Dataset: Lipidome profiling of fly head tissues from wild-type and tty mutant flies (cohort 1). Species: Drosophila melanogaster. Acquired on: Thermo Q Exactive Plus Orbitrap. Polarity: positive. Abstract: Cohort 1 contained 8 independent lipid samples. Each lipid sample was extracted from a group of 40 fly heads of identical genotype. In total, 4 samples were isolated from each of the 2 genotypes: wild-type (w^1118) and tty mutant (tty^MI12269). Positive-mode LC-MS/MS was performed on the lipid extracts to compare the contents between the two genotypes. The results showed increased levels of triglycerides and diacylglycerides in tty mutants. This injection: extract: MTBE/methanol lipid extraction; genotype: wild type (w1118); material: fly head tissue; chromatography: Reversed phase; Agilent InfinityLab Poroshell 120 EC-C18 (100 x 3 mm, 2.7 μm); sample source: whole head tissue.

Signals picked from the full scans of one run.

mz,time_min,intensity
771.654,14.66,9.7e4
773.670,14.66,9.3e4
463.488,14.66,8.5e4
848.291,14.66,8.3e4
877.732,14.66,7.4e4
381.409,14.66,5.7e4
389.346,14.66,5.7e4
573.488,14.66,4.3e5
656.584,14.66,2.0e5
428.892,14.66,1.4e5
531.478,14.66,8.9e4
920.756,14.66,5.1e4
482.530,14.67,2.1e5
822.683,14.67,1.7e5
720.457,14.67,6.6e4
353.175,14.67,6.0e4
562.520,14.67,5.9e4
409.440,14.67,5.0e4
419.352,14.68,1.1e5
657.507,14.68,5.7e4
980.279,14.69,4.2e5
740.640,14.69,3.6e5
475.415,14.69,3.5e5
576.535,14.69,3.3e5
770.651,14.69,1.9e5
983.277,14.69,1.8e5
894.776,14.69,1.5e5
652.588,14.69,1.3e5
774.638,14.69,1.1e5
553.460,14.69,1.0e5
664.588,14.69,8.4e4
654.640,14.69,7.0e4
633.507,14.69,5.7e4
640.552,14.70,5.0e5
798.682,14.70,3.1e5
756.673,14.70,3.0e5
802.633,14.70,2.2e5
772.667,14.70,1.4e5
852.730,14.70,1.2e5
735.476,14.70,9.7e4
